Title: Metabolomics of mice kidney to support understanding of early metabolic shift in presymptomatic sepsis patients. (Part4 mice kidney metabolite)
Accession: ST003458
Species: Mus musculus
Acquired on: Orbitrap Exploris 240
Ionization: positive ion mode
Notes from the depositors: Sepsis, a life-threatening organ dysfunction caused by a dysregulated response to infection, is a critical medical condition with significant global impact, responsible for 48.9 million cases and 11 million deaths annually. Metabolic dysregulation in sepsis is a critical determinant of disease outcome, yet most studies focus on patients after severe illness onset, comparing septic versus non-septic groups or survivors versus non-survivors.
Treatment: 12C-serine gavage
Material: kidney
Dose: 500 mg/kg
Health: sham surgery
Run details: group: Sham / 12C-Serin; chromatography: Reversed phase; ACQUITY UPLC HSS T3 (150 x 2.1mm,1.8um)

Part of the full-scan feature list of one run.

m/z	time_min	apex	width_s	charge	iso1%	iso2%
163.075	8.76	3.0e5	5	-	-	-
211.109	8.78	2.8e5	5	-	-	-
167.091	8.78	2.3e5	57	-	-	-
87.084	8.78	2.2e5	5	-	-	-
193.122	8.78	1.7e5	3	-	-	-
155.047	8.78	1.7e5	3	-	-	-
332.292	8.78	1.6e5	4	-	-	-
660.309	8.79	2.8e5	84	-	-	-
308.936	8.79	2.4e5	80	-	-	-
451.276	8.80	8.9e5	5	1	48	-
91.737	8.80	8.7e5	2	-	-	-
503.290	8.80	4.7e5	5	-	-	-
239.149	8.80	3.4e5	88	-	-	-
170.118	8.80	3.2e5	85	-	-	-
336.931	8.80	2.1e5	30	-	-	-
376.293	8.81	1.8e6	4	-	-	-
657.428	8.81	1.0e6	3	2	61	-
868.656	8.81	7.6e5	3	1	61	-
581.232	8.81	6.9e5	4	-	-	-
513.245	8.81	5.9e5	4	-	-	-
646.437	8.81	5.8e5	3	-	-	-
613.170	8.81	5.6e5	4	-	-	-
856.676	8.81	4.6e5	3	-	-	-
474.354	8.81	4.5e5	4	-	-	-
199.180	8.81	3.0e5	26	-	-	-
635.152	8.81	2.6e5	5	-	-	-
603.215	8.81	2.5e5	5	-	-	-
74.060	8.81	2.4e5	79	-	-	-
116.986	8.81	2.4e5	77	-	-	-
782.570	8.81	2.1e5	8	-	-	-
863.586	8.82	1.8e6	3	1	55	-
540.269	8.82	1.7e6	4	1	47	-
93.628	8.82	1.4e6	3	-	-	-
413.320	8.82	1.0e6	3	-	-	-
93.853	8.82	9.8e5	3	-	-	-
94.180	8.82	9.1e5	3	-	-	-
213.149	8.82	9.1e5	4	-	-	-
91.849	8.82	7.9e5	3	-	-	-
824.626	8.82	7.1e5	3	-	-	-
412.335	8.82	6.4e5	4	-	-	-
457.358	8.82	6.4e5	4	-	-	-
93.739	8.82	6.3e5	3	-	-	-
394.303	8.82	6.1e5	3	-	-	-
846.610	8.82	5.4e5	3	-	-	-
107.588	8.82	5.4e5	3	-	-	-
807.623	8.82	4.8e5	3	-	-	-
878.546	8.82	4.2e5	3	-	-	-
497.272	8.82	4.1e5	4	-	-	-
499.265	8.82	3.3e5	3	-	-	-
427.327	8.82	3.0e5	3	-	-	-
210.668	8.82	2.7e5	3	-	-	-
119.959	8.82	2.4e5	9	-	-	-
419.316	8.82	2.2e5	74	-	-	-
304.176	8.82	1.7e5	28	-	-	-
315.301	8.83	1.4e6	4	-	-	-
203.086	8.83	1.3e6	3	-	-	-
316.321	8.83	5.6e5	4	-	-	-
267.172	8.83	4.9e5	4	-	-	-
758.569	8.83	4.1e5	6	-	-	-
118.979	8.83	2.7e5	24	-	-	-
681.997	8.83	2.5e5	8	-	-	-
146.081	8.83	1.6e5	17	-	-	-
778.597	8.84	1.0e6	3	-	-	-
251.047	8.84	1.8e5	74	-	-	-
257.211	8.85	1.2e6	4	-	-	-
366.285	8.85	7.5e5	5	-	-	-
349.259	8.85	5.9e5	5	-	-	-
248.258	8.85	5.0e5	3	-	-	-
256.263	8.85	2.0e5	22	-	-	-
310.311	8.86	1.2e6	12	1	28	-
335.126	8.86	1.1e6	3	1	24	-
387.215	8.86	6.2e5	3	-	-	-
310.201	8.86	3.1e5	4	-	-	-
163.039	8.87	1.5e6	5	1	11	-
265.216	8.87	5.0e5	3	-	-	-
351.099	8.87	2.6e5	3	-	-	-
553.408	8.87	1.8e5	17	-	-	-
266.209	8.88	1.3e6	3	-	-	-
195.102	8.88	5.7e5	3	-	-	-
223.096	8.88	3.2e5	3	-	-	-
177.091	8.88	2.3e5	3	-	-	-
269.248	8.90	5.3e5	4	-	-	-
332.293	8.90	3.1e5	8	-	-	-
683.294	8.90	1.7e5	11	-	-	-
309.119	8.91	2.5e5	3	-	-	-
251.128	8.92	2.4e5	3	-	-	-
445.276	8.92	1.8e5	3	-	-	-
383.204	8.93	7.6e5	4	1	22	-
129.055	8.93	5.8e5	3	-	-	-
203.128	8.93	3.7e5	5	-	-	-
217.143	8.93	2.7e5	10	-	-	-
143.070	8.93	2.4e5	8	-	-	-
378.249	8.93	2.3e5	3	-	-	-
111.044	8.93	2.3e5	4	-	-	-
374.327	8.93	2.0e5	3	-	-	-
101.060	8.93	1.9e5	16	-	-	-
223.064	8.94	1.3e6	3	-	-	-
167.055	8.94	8.1e5	3	-	-	-
371.101	8.94	6.9e5	3	-	-	-
298.082	8.94	5.2e5	3	-	-	-
299.062	8.94	4.1e5	3	-	-	-
299.079	8.94	4.0e5	3	-	-	-
281.173	8.94	3.8e5	3	-	-	-
411.094	8.94	3.6e5	3	-	-	-
149.045	8.94	3.4e5	3	-	-	-
186.120	8.94	2.2e5	8	-	-	-
181.071	8.94	2.1e5	3	-	-	-
163.060	8.94	2.0e5	3	-	-	-
222.183	8.95	1.4e6	3	-	-	-
330.210	8.96	2.4e5	5	-	-	-
87.084	8.96	2.3e5	14	-	-	-
317.115	8.98	5.1e5	3	-	-	-
233.211	8.98	4.5e5	3	-	-	-
181.049	8.98	4.4e5	4	-	-	-
359.291	8.98	2.9e5	5	-	-	-
698.265	8.98	2.7e5	11	-	-	-
310.201	8.98	2.5e5	3	-	-	-
207.174	8.98	1.8e5	11	-	-	-
227.201	8.98	1.7e5	16	-	-	-
194.115	8.98	1.7e5	13	-	-	-
309.204	8.98	1.6e5	12	-	-	-
222.112	8.98	1.6e5	12	-	-	-
381.297	8.99	3.7e5	14	-	-	-
332.331	9.01	2.9e5	4	-	-	-
116.107	9.01	1.7e5	18	-	-	-
129.055	9.02	3.7e5	5	-	-	-
359.243	9.02	3.1e5	3	-	-	-
277.237	9.02	2.8e5	3	-	-	-
399.235	9.03	7.0e5	5	-	-	-
293.209	9.04	2.3e5	3	-	-	-
87.044	9.04	1.7e5	11	-	-	-
271.227	9.05	1.4e6	5	1	15	-
285.242	9.05	8.1e5	5	1	14	-
292.285	9.05	7.1e5	4	-	-	-
664.457	9.05	2.3e5	59	-	-	-
141.102	9.05	1.6e5	14	-	-	-
275.222	9.06	7.9e5	3	-	-	-
275.258	9.06	6.6e5	4	-	-	-
355.215	9.06	3.2e5	3	-	-	-
485.811	9.06	2.3e5	14	-	-	-
183.174	9.06	2.1e5	5	-	-	-
399.179	9.06	2.0e5	3	-	-	-
128.071	9.06	1.7e5	13	-	-	-
344.228	9.06	1.6e5	15	-	-	-
163.112	9.07	3.3e5	7	-	-	-
415.248	9.07	3.0e5	5	-	-	-
304.248	9.07	2.2e5	81	-	-	-
659.482	9.07	2.0e5	15	-	-	-
397.237	9.08	6.2e5	6	-	-	-
392.281	9.08	5.4e5	6	-	-	-
357.245	9.08	3.9e5	5	-	-	-
406.297	9.08	3.0e5	4	-	-	-
719.492	9.09	6.9e5	3	1	45	-
375.255	9.09	3.1e5	5	-	-	-
727.477	9.09	3.0e5	3	-	-	-
411.253	9.09	2.3e5	3	-	-	-
130.159	9.09	2.3e5	22	-	-	-
332.160	9.09	1.7e5	16	-	-	-
659.984	9.10	1.6e5	13	-	-	-
288.225	9.10	1.6e5	74	-	-	-
321.167	9.12	6.0e5	3	-	-	-
788.871	9.12	4.4e5	7	-	-	-
750.823	9.12	2.1e5	3	-	-	-
297.083	9.13	4.9e5	4	-	-	-
749.665	9.13	2.5e5	4	-	-	-
324.275	9.13	1.6e5	18	-	-	-
200.201	9.14	1.2e6	5	-	-	-
421.323	9.15	7.1e5	3	-	-	-
363.320	9.15	6.2e5	3	-	-	-
750.452	9.15	3.5e5	4	-	-	-
888.725	9.15	1.9e5	5	-	-	-
382.837	9.16	2.9e5	22	-	-	-
167.091	9.16	1.6e5	4	-	-	-
709.035	9.17	7.3e5	16	-	-	-
423.242	9.17	5.5e5	3	-	-	-
708.483	9.17	2.6e5	7	-	-	-
109.101	9.17	2.0e5	21	-	-	-
450.825	9.17	1.8e5	19	-	-	-
443.205	9.18	1.8e6	4	1	22	-
421.223	9.18	9.9e5	3	-	-	-
416.268	9.18	8.6e5	3	-	-	-
319.284	9.18	8.3e5	3	-	-	-
247.227	9.18	7.9e5	6	-	-	-
459.179	9.18	7.6e5	3	-	-	-
255.232	9.18	3.8e5	10	-	-	-
467.205	9.18	3.3e5	3	-	-	-
710.584	9.19	6.4e5	7	-	-	-
791.088	9.19	6.1e5	5	-	-	-
745.455	9.19	3.7e5	6	-	-	-
676.556	9.19	3.6e5	7	-	-	-
314.850	9.19	3.3e5	25	-	-	-
791.144	9.19	2.8e5	4	-	-	-
678.030	9.19	2.8e5	3	-	-	-
946.446	9.19	2.7e5	7	-	-	-
87.077	9.19	2.4e5	18	-	-	-
789.093	9.20	8.8e5	12	-	-	-
747.931	9.20	7.4e5	9	-	-	-
835.745	9.20	5.6e5	4	-	-	-
791.254	9.20	3.8e5	3	-	-	-
833.920	9.20	3.0e5	4	-	-	-
291.253	9.21	1.1e6	9	-	-	-
711.931	9.21	6.2e5	9	-	-	-
749.191	9.21	5.7e5	10	-	-	-
352.306	9.21	5.3e5	8	-	-	-
308.280	9.21	5.3e5	7	-	-	-
427.267	9.21	5.2e5	4	-	-	-
335.279	9.21	4.7e5	8	-	-	-
711.831	9.21	4.6e5	4	-	-	-
748.981	9.21	3.9e5	7	-	-	-
710.634	9.21	3.6e5	5	-	-	-
675.320	9.21	3.1e5	6	-	-	-
440.358	9.21	2.4e5	7	-	-	-
788.261	9.22	1.6e6	12	-	-	-
709.085	9.22	1.3e6	8	-	-	-
834.039	9.22	1.1e6	8	-	-	-
710.434	9.22	9.0e5	16	-	-	-
710.334	9.22	8.0e5	9	-	-	-
710.184	9.22	7.6e5	11	2	87	-
749.560	9.22	7.3e5	11	-	-	-
711.979	9.22	7.0e5	9	-	-	-
790.978	9.22	6.8e5	12	-	-	-
887.730	9.22	6.2e5	7	-	-	-
790.369	9.22	5.9e5	8	3	117	-
790.812	9.22	4.1e5	6	-	-	-
396.332	9.22	3.8e5	7	-	-	-
835.157	9.22	3.3e5	8	-	-	-
164.984	9.22	2.8e5	87	-	-	-
88.968	9.22	2.8e5	87	-	-	-
709.135	9.23	1.5e6	13	-	-	-
273.185	9.23	1.5e6	4	-	-	-
675.510	9.23	1.4e6	5	-	-	-
789.315	9.23	8.9e5	8	1	57	-
749.295	9.23	8.1e5	7	-	-	-
710.534	9.23	7.6e5	8	-	-	-
746.300	9.23	7.5e5	8	-	-	-
750.612	9.23	6.0e5	5	-	-	-
750.663	9.23	5.8e5	7	-	-	-
748.035	9.23	5.7e5	11	-	-	-
838.680	9.23	5.7e5	3	-	-	-
946.509	9.23	4.6e5	11	3	113	-
834.747	9.23	4.4e5	8	-	-	-
835.276	9.23	4.1e5	10	-	-	-
746.826	9.25	1.7e6	11	-	-	-
886.542	9.25	1.4e6	11	1	41	-
746.879	9.25	1.1e6	9	1	66	-
886.165	9.25	9.2e5	11	2	145	-
790.868	9.25	7.9e5	9	-	-	-
945.244	9.25	7.7e5	13	3	142	-
749.140	9.25	7.4e5	7	-	-	-
838.741	9.25	7.3e5	5	-	-	-
712.031	9.25	6.5e5	8	-	-	-
837.447	9.25	5.7e5	16	-	-	-
745.825	9.25	5.3e5	7	-	-	-
712.081	9.25	4.6e5	16	-	-	-
947.042	9.25	3.8e5	6	-	-	-
837.742	9.25	3.7e5	5	-	-	-
836.744	9.25	3.5e5	7	-	-	-
786.814	9.25	2.9e5	9	3	153	-
637.468	9.25	2.7e5	11	-	-	-
749.401	9.26	1.2e6	6	-	-	-
675.463	9.26	1.2e6	7	-	-	-
945.310	9.26	1.1e6	7	3	98	-
790.923	9.26	8.8e5	12	-	-	-
887.792	9.26	8.3e5	9	-	-	-
789.370	9.26	7.0e5	7	-	-	-
745.561	9.26	6.7e5	10	-	-	-
887.853	9.26	6.7e5	7	-	-	-
749.242	9.26	6.6e5	11	-	-	-
835.862	9.26	6.3e5	5	-	-	-
945.110	9.26	6.0e5	12	3	208	-
837.329	9.26	5.7e5	7	-	-	-
887.666	9.26	5.6e5	8	-	-	-
745.669	9.26	5.3e5	12	-	-	-
749.665	9.26	5.3e5	5	-	-	-
750.769	9.26	4.8e5	11	-	-	-
792.309	9.26	4.7e5	5	-	-	-
750.716	9.26	3.5e5	5	-	-	-
742.771	9.26	3.3e5	9	-	-	-
787.760	9.27	1.6e6	10	3	203	-
834.511	9.27	1.5e6	9	1	74	-
675.558	9.27	1.5e6	7	-	-	-
835.627	9.27	1.2e6	13	-	-	-
945.376	9.27	1.2e6	7	-	-	-
292.248	9.27	1.2e6	3	-	-	-
394.280	9.27	1.1e6	5	-	-	-
789.203	9.27	1.1e6	6	-	-	-
487.231	9.27	9.9e5	5	-	-	-
709.585	9.27	9.8e5	13	-	-	-
465.250	9.27	9.4e5	3	-	-	-
711.881	9.27	8.7e5	5	1	50	-
787.704	9.27	8.7e5	9	-	-	-
886.040	9.27	7.4e5	8	-	-	-
945.176	9.27	7.2e5	12	3	123	-
363.311	9.27	7.0e5	3	-	-	-
749.507	9.27	6.9e5	11	-	-	-
833.270	9.27	6.9e5	5	-	-	-
835.804	9.27	6.8e5	5	-	-	-
886.730	9.27	6.3e5	10	-	-	-
834.687	9.27	6.1e5	9	-	-	-
747.984	9.27	5.7e5	9	-	-	-
746.984	9.27	5.7e5	8	-	-	-
745.719	9.27	5.3e5	9	-	-	-
886.791	9.27	5.2e5	10	-	-	-
745.509	9.27	5.2e5	7	-	-	-
748.824	9.27	5.2e5	8	-	-	-
203.086	9.27	5.1e5	10	-	-	-
713.281	9.27	5.0e5	10	-	-	-
789.483	9.27	4.9e5	12	-	-	-
708.536	9.27	4.8e5	13	-	-	-
712.131	9.27	4.6e5	10	-	-	-
109.101	9.27	4.5e5	4	-	-	-
790.755	9.27	3.9e5	14	-	-	-
945.709	9.27	3.8e5	11	-	-	-
751.663	9.27	3.4e5	12	-	-	-
829.982	9.27	3.3e5	5	-	-	-
415.210	9.27	3.2e5	3	-	-	-
709.486	9.28	1.5e6	10	1	52	-
886.606	9.28	1.3e6	5	1	48	-
834.570	9.28	1.2e6	11	1	74	-
709.535	9.28	1.1e6	9	-	-	-
834.629	9.28	1.1e6	10	-	-	-
675.415	9.28	1.0e6	11	-	-	-
789.260	9.28	1.0e6	9	1	40	-
749.454	9.28	8.6e5	8	-	-	-
789.426	9.28	7.8e5	6	-	-	-
886.103	9.28	7.7e5	6	-	-	-
675.366	9.28	7.6e5	5	3	170	-
837.565	9.28	7.2e5	5	-	-	-
887.916	9.28	6.9e5	5	-	-	-
837.506	9.28	6.9e5	7	-	-	-
749.349	9.28	6.8e5	7	-	-	-
837.387	9.28	6.5e5	7	-	-	-
792.255	9.28	6.2e5	14	-	-	-
792.146	9.28	5.8e5	7	-	-	-
837.625	9.28	5.7e5	9	-	-	-
676.509	9.28	5.0e5	11	-	-	-
678.172	9.28	5.0e5	7	-	-	-
310.238	9.28	4.9e5	3	-	-	-
792.089	9.28	4.7e5	7	-	-	-
95.085	9.28	4.6e5	5	-	-	-
793.310	9.28	4.5e5	7	-	-	-
889.661	9.28	4.4e5	7	-	-	-
791.368	9.28	4.1e5	3	-	-	-
323.200	9.28	4.0e5	3	-	-	-
790.645	9.28	3.9e5	10	-	-	-
709.684	9.28	3.4e5	8	-	-	-
675.653	9.29	1.6e6	9	1	26	-
788.372	9.29	1.3e6	7	-	-	-
746.931	9.29	9.3e5	6	-	-	-
833.981	9.29	7.8e5	5	-	-	-
748.930	9.29	6.4e5	9	-	-	-
891.038	9.29	4.2e5	5	-	-	-
786.927	9.29	3.7e5	13	-	-	-
752.397	9.29	3.6e5	12	-	-	-
710.284	9.30	1.0e6	7	-	-	-
268.227	9.30	9.3e5	4	-	-	-
788.317	9.30	9.3e5	8	-	-	-
747.826	9.30	8.0e5	8	-	-	-
191.179	9.30	8.0e5	4	-	-	-
713.129	9.30	7.4e5	9	-	-	-
835.686	9.30	5.4e5	16	-	-	-
675.605	9.31	1.4e6	4	-	-	-
789.538	9.31	4.2e5	8	-	-	-
790.481	9.31	4.0e5	7	3	93	-
791.534	9.31	3.9e5	9	-	-	-
711.631	9.31	3.4e5	7	-	-	-
837.154	9.31	3.2e5	6	-	-	-
712.333	9.31	2.8e5	5	-	-	-
675.749	9.32	8.3e5	9	-	-	-
373.306	9.32	7.1e5	3	-	-	-
712.233	9.32	4.5e5	5	1	64	-
710.586	9.32	4.3e5	5	-	-	-
748.874	9.32	4.3e5	3	-	-	-
788.482	9.32	4.2e5	11	-	-	-
711.781	9.32	3.6e5	15	-	-	-
712.182	9.32	3.5e5	7	-	-	-
675.510	9.33	7.7e5	5	-	-	-
709.635	9.33	6.1e5	8	-	-	-
531.258	9.34	5.7e5	3	-	-	-
429.319	9.34	5.3e5	3	-	-	-
791.589	9.34	2.6e5	5	-	-	-
838.388	9.34	2.4e5	4	-	-	-
747.879	9.36	5.8e5	5	-	-	-
783.981	9.36	5.4e5	7	-	-	-
887.729	9.36	3.5e5	3	-	-	-
387.274	9.37	5.1e5	8	-	-	-
791.143	9.37	3.4e5	5	-	-	-
837.332	9.37	3.3e5	5	-	-	-
787.148	9.37	2.9e5	6	-	-	-
749.139	9.38	3.3e5	6	-	-	-
787.198	9.38	2.4e5	5	-	-	-
542.324	9.39	2.6e5	3	-	-	-
398.275	9.41	3.5e5	10	-	-	-
267.268	9.41	2.4e5	14	-	-	-
271.227	9.41	2.0e5	23	-	-	-
253.216	9.41	1.9e5	9	-	-	-
548.347	9.42	1.7e6	4	1	25	-
422.311	9.42	1.5e6	5	1	27	-
405.285	9.42	6.7e5	5	-	-	-
473.345	9.42	2.4e5	3	-	-	-
